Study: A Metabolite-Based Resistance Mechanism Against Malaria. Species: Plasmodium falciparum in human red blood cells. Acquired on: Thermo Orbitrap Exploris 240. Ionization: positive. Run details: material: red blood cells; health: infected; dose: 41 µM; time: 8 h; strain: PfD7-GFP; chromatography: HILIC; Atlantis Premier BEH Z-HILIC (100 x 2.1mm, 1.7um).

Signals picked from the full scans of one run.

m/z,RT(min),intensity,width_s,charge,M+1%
888.5252,15.34,1.4e5,11,-,-
849.9939,15.34,1.2e5,6,-,-
795.5813,15.34,1.2e5,8,-,-
151.0961,15.34,1.1e5,304,-,-
845.3828,15.34,9.9e4,6,-,-
836.6623,15.34,8.3e4,13,-,-
893.7000,15.36,2.4e5,8,-,-
891.4691,15.36,1.8e5,16,-,-
885.4080,15.36,1.5e5,8,-,-
98.9678,15.36,9.9e4,25,-,-
98.9744,15.36,8.0e4,23,-,-
794.6828,15.37,2.7e5,25,-,-
888.4084,15.37,2.5e5,13,-,-
797.6847,15.37,2.0e5,12,-,-
885.9379,15.37,1.8e5,7,-,-
758.3997,15.37,1.6e5,7,-,-
842.8322,15.37,1.6e5,8,-,-
765.4023,15.37,1.5e5,6,-,-
794.1538,15.37,1.3e5,10,-,-
887.7618,15.37,1.2e5,11,-,-
98.9613,15.37,9.2e4,10,-,-
845.6612,15.37,9.0e4,6,-,-
756.4493,15.39,1.9e5,41,-,-
892.8787,15.39,1.9e5,27,-,-
779.4255,15.39,1.8e5,8,-,-
755.0005,15.39,1.7e5,7,-,-
837.3861,15.39,1.4e5,11,-,-
885.8524,15.39,1.2e5,6,-,-
802.5758,15.39,1.1e5,6,-,-
793.8406,15.41,1.2e5,27,-,-
844.2729,15.42,2.6e5,9,-,-
760.0972,15.42,2.0e5,9,-,-
723.1441,15.42,1.6e5,25,-,-
886.5246,15.42,1.6e5,9,-,-
802.4175,15.44,2.4e5,12,-,-
793.8924,15.44,2.2e5,6,-,-
838.1632,15.44,2.1e5,25,-,-
813.1092,15.44,1.7e5,18,-,-
885.5780,15.44,1.3e5,9,-,-
794.8941,15.45,2.8e5,14,-,-
